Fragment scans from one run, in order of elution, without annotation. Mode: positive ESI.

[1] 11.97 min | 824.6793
strong (>30%): 255.230
medium (5-30%): 89.056 121.096 177.115 226.948 256.232 299.253 822.225 822.564 824.692

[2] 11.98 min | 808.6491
strong (>30%): 227.197 255.229 283.260
medium (5-30%): 228.200 256.231 284.266 808.649
weak (<5%): 255.127 395.367 805.609

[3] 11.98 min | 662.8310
strong (>30%): 117.087 157.119 175.129 233.173 291.212 389.250 447.295 505.335 563.377 621.417

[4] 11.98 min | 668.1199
strong (>30%): 233.173 389.249 447.290 505.332 563.375 621.417 668.119
medium (5-30%): 186.119 273.184 448.296

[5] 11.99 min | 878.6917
strong (>30%): 117.088 227.199 309.274
medium (5-30%): 119.084 159.134 233.176 248.159 310.293 553.377 876.709

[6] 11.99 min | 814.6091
strong (>30%): 814.609
medium (5-30%): 233.168 283.266 284.267 291.221 337.103 532.409 811.602
weak (<5%): 256.231 812.627

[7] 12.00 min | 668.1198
strong (>30%): 117.089 186.121 389.248 409.263 438.285 447.290 505.331 563.368 621.416 668.122

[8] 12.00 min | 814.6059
strong (>30%): 814.610
medium (5-30%): 256.226 283.251 327.260 337.107
weak (<5%): 99.075 473.236 497.367 635.403 751.562

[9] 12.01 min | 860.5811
strong (>30%): 792.592 793.598
medium (5-30%): 117.085 135.089 425.365 663.600 792.695 794.593 857.622 858.679

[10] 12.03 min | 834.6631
strong (>30%): 227.197 309.275 834.666
medium (5-30%): 228.201 310.282 337.099 737.497 831.649 832.661 832.694

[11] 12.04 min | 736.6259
strong (>30%): 255.227
medium (5-30%): 256.229 261.108 283.259 337.095 387.324 433.227 453.292 454.309 734.611

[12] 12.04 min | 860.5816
strong (>30%): 792.595 793.595
medium (5-30%): 157.118 259.166 295.237 543.438 549.426 565.427 794.612 857.623

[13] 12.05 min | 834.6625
strong (>30%): 227.198 309.278
medium (5-30%): 228.198 310.275 549.430 830.642 831.617 831.680 832.647 834.653

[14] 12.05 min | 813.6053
strong (>30%): 337.102 813.601
medium (5-30%): 227.192 228.198 338.113 423.363 529.339 809.588 810.646 811.605

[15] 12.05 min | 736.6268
strong (>30%): 255.228
medium (5-30%): 183.202 453.295 455.305 736.620
weak (<5%): 107.078 133.081 393.271 455.273 521.400

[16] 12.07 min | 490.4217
strong (>30%): 207.098
medium (5-30%): 147.077 165.087 208.102
weak (<5%): 111.113 149.092 227.197 473.393

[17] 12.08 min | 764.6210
strong (>30%): 227.196 255.227 283.260
medium (5-30%): 167.105 228.200 256.232 284.261 479.338 481.326 764.623

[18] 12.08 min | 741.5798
strong (>30%): 741.582
medium (5-30%): 226.950 255.223 277.210 417.236 433.246 453.300 605.455 738.622 739.543

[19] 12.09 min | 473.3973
strong (>30%): 165.086 166.095 207.097
medium (5-30%): 147.081 149.096 208.109 337.102 338.104 431.385 471.366

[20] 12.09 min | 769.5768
strong (>30%): 769.575
medium (5-30%): 227.197 255.229 262.247 572.537 590.540
weak (<5%): 250.254 573.550 765.619 767.617

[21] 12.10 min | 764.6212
strong (>30%): 227.198 255.229 283.261
medium (5-30%): 228.202 229.205 256.232 281.252 284.263 309.279 764.618

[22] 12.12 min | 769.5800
strong (>30%): 769.573
medium (5-30%): 227.194 262.250 263.256 283.262 560.539 572.542 767.576
weak (<5%): 256.237 485.289

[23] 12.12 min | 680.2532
strong (>30%): 337.104 365.133
medium (5-30%): 338.107 366.135
weak (<5%): 367.137 397.268

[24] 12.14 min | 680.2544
strong (>30%): 337.102 365.133
medium (5-30%): 338.106 366.135
weak (<5%): 367.140 397.266

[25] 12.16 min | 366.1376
strong (>30%): 100.106 105.027 147.000 204.018 281.147 289.137 335.259

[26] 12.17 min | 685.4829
strong (>30%): 117.086 175.129 186.123 215.146 233.173 447.293 467.315 505.341 679.455 683.528

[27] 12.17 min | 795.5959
strong (>30%): 792.589 795.590
medium (5-30%): 175.141 227.194 309.273 310.281 381.346 793.592
weak (<5%): 158.956 226.946

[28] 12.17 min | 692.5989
strong (>30%): 255.228 256.232
medium (5-30%): 183.213 217.123 256.263 263.161 283.261 365.124 403.234 689.517

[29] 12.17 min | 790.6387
strong (>30%): 227.199 309.278
medium (5-30%): 185.136 191.178 228.200 310.279 786.661 787.613 788.646 790.638

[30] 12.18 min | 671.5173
strong (>30%): 387.247 602.510 668.460 671.523
medium (5-30%): 263.127 281.125 388.250 667.783 668.120 669.503

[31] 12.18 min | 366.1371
strong (>30%): 105.026 106.035 108.043 143.997 187.096 366.135
medium (5-30%): 163.076 215.139 351.158 364.214

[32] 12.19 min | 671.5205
strong (>30%): 387.250 667.783 671.522
medium (5-30%): 235.131 385.226 388.258 602.510 668.459 669.508 669.572

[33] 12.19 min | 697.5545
strong (>30%): 697.558
medium (5-30%): 156.097 177.109 255.228 256.235 330.209 383.218 387.214 388.252 695.527

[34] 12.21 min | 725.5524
strong (>30%): 725.551
medium (5-30%): 337.096 723.608
weak (<5%): 167.103 245.165 265.099 285.271 397.339 411.354 706.498

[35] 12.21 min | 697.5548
strong (>30%): 697.558
medium (5-30%): 255.226 387.253 695.528 695.725
weak (<5%): 223.128 226.954 256.228 283.257 383.220

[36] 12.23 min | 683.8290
strong (>30%): 157.117 175.130 233.170 338.105 365.137 366.136 367.139 447.291 563.373 679.462

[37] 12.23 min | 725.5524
strong (>30%): 725.552
medium (5-30%): 239.154 283.256 685.467 723.571
weak (<5%): 135.116 173.108 257.217 579.353 587.406

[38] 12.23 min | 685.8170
strong (>30%): 99.078 115.071 117.088 175.128 233.168 447.294 505.335 563.375 621.422 683.525

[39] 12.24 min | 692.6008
strong (>30%): 255.229
medium (5-30%): 135.114 239.147 256.230 383.221 411.295 622.550 689.529 690.557 692.599

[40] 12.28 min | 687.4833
strong (>30%): 380.243 447.294 505.330 563.373 621.424 679.454 687.485
medium (5-30%): 117.088 244.161 685.507

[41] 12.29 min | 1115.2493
strong (>30%): 1111.753 1112.271 1112.758 1115.250
medium (5-30%): 216.091 328.176 513.400 557.427 1112.520 1113.263

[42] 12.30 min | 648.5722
strong (>30%): 337.103
medium (5-30%): 255.229 338.106

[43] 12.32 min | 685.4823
strong (>30%): 117.089 175.130 233.172 244.166 389.249 447.290 505.337 563.376 621.422 679.465

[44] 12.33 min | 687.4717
strong (>30%): 175.132 233.172 389.250 438.286 445.276 447.292 563.375 621.421 679.461 687.479

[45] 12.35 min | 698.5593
strong (>30%): 253.068 560.499 698.564
medium (5-30%): 207.132 283.262 561.507 695.523 695.563 696.526 696.556

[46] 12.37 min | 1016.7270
strong (>30%): 117.088 157.120 175.128 233.171 1013.757 1016.728
medium (5-30%): 159.133 349.258 1014.245 1014.750

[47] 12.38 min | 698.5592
strong (>30%): 560.496 561.504 698.559
medium (5-30%): 253.066 306.276 307.261 309.130 383.213 413.264 562.512

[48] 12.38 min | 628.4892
strong (>30%): 560.501 561.505
medium (5-30%): 120.098 189.160 215.139 317.169 343.224 345.242 562.506 626.490

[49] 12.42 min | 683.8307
strong (>30%): 117.087 157.118 175.131 233.172 365.136 366.138 389.247 447.291 505.334 563.378

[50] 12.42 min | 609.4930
strong (>30%): 133.097 158.960 283.256 299.161 312.212 325.210 337.105 338.112 606.550 607.482

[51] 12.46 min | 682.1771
strong (>30%): 337.103 365.133 366.138
medium (5-30%): 117.087 175.129 233.173 338.105 447.294 663.449 679.458

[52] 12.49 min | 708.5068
strong (>30%): 365.134
medium (5-30%): 366.139 495.264 551.329 607.390 639.497 640.494 663.443 687.136
weak (<5%): 664.453

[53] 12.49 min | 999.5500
strong (>30%): 337.102
medium (5-30%): 249.109 338.110 513.392 557.421 685.432
weak (<5%): 514.392 558.423 686.443 687.436

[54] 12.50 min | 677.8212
strong (>30%): 337.103 365.135 663.453
medium (5-30%): 338.109 366.138 551.327 607.390 664.459
weak (<5%): 367.134 608.395

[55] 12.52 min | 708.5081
strong (>30%): 365.134 663.453
medium (5-30%): 366.139 495.264 551.328 552.327 607.393 608.393 639.492 664.458

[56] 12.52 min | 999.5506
strong (>30%): 337.103
medium (5-30%): 338.106 685.435 686.437
weak (<5%): 513.390 557.420

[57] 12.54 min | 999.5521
strong (>30%): 337.103
medium (5-30%): 338.107 685.435
weak (<5%): 686.435

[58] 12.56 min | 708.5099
strong (>30%): 365.133 495.266 551.325 607.390 608.395 663.453 664.454
medium (5-30%): 366.140 496.267 552.328

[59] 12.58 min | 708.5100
strong (>30%): 365.134 495.266 551.326 552.331 607.388 608.391 663.451 664.456
medium (5-30%): 496.270 665.461

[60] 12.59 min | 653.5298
strong (>30%): 337.102 653.528
medium (5-30%): 338.104
weak (<5%): 256.228 339.115

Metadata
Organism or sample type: Homo sapiens
Instrument: maXis
Study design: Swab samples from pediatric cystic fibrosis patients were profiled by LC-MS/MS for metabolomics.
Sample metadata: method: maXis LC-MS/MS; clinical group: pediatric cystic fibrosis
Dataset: Pediatric CF samples
